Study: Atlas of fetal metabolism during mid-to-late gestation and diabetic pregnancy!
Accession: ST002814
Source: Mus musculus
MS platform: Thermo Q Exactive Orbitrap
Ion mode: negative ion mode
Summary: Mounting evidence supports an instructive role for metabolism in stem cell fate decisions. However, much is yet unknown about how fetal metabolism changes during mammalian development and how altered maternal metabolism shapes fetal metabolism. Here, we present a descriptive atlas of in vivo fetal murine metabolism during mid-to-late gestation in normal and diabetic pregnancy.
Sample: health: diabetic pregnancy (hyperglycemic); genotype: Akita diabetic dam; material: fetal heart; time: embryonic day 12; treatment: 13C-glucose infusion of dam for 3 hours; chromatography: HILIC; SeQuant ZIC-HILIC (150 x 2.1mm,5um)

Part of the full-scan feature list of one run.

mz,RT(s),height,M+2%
298.0600,359,1.7e4,-
272.0185,359,1.5e4,-
179.0342,363,2.6e5,-
168.0769,363,1.6e5,-
192.0505,363,1.4e5,-
420.1442,363,9.9e4,-
114.0412,363,8.5e4,-
187.1079,363,8.2e4,-
302.0172,363,7.4e4,-
242.0413,363,5.5e4,-
413.1359,363,5.1e4,-
114.0508,363,4.3e4,-
114.0591,363,4.1e4,-
374.1025,363,4.1e4,-
354.0315,363,3.7e4,-
246.0217,363,3.4e4,-
114.0225,363,3.3e4,-
94.9694,363,2.5e4,-
140.9770,363,2.5e4,-
404.1130,363,2.5e4,-
206.0660,363,2.4e4,-
301.0211,363,1.9e4,-
208.0819,363,1.7e4,-
273.0763,363,1.6e4,-
94.9762,363,1.6e4,-
202.0478,366,2.5e5,-
391.1542,366,2.3e5,-
282.0842,366,1.0e5,-
300.0392,366,9.5e4,-
383.1222,366,9.1e4,-
173.0557,366,8.9e4,-
177.0397,366,8.2e4,-
320.0791,366,7.3e4,-
212.0227,366,5.8e4,-
175.0716,366,5.6e4,-
182.8979,366,5.3e4,-
152.0202,366,4.9e4,-
398.0884,366,4.8e4,-
154.0246,366,4.6e4,-
328.0967,366,4.4e4,-
200.0227,366,4.2e4,-
120.0505,366,4.2e4,-
114.0516,366,3.3e4,-
94.9918,366,2.9e4,-
223.0430,366,2.9e4,-
226.0385,366,2.8e4,-
193.0499,366,2.8e4,-
358.1076,366,2.6e4,-
244.1187,366,2.5e4,-
218.0218,366,2.4e4,-
254.0334,366,2.4e4,-
185.0447,366,2.2e4,-
225.0546,366,2.2e4,-
310.1297,366,2.0e4,-
236.0236,366,1.9e4,-
233.1026,366,1.9e4,-
171.0403,366,1.8e4,-
249.1260,369,3.1e5,-
162.0218,369,1.4e5,-
88.0391,369,1.4e5,-
270.0652,369,1.3e5,-
215.0918,369,1.1e5,-
131.0450,369,1.1e5,-
182.9557,369,8.9e4,-
96.9761,369,8.7e4,-
185.0808,369,7.5e4,-
140.0705,369,7.1e4,-
70.0285,369,6.7e4,-
280.1207,369,6.5e4,-
171.0766,369,5.5e4,-
278.1050,369,5.3e4,-
146.0618,369,5.0e4,-
170.1005,369,4.8e4,-
188.0921,369,4.8e4,-
222.0436,369,4.6e4,-
160.0455,369,4.6e4,-
234.0786,369,4.4e4,-
379.1172,369,3.8e4,-
205.0820,369,3.5e4,-
174.0764,369,3.2e4,-
100.0392,369,2.7e4,-
184.9535,369,2.7e4,-
341.2189,369,2.3e4,-
214.0711,369,2.3e4,-
114.0185,369,2.2e4,-
164.0555,369,2.1e4,-
163.0390,369,2.0e4,-
235.1209,369,2.0e4,-
247.0821,369,1.9e4,-
206.0305,369,1.9e4,-
141.0909,369,1.8e4,-
148.0604,369,1.7e4,-
155.0451,369,1.7e4,-
174.0398,369,1.6e4,-
252.1086,372,2.8e5,-
341.1713,372,2.5e5,-
128.0090,372,1.7e5,-
132.0291,372,1.7e5,-
224.0398,372,1.2e5,-
339.1917,372,8.5e4,-
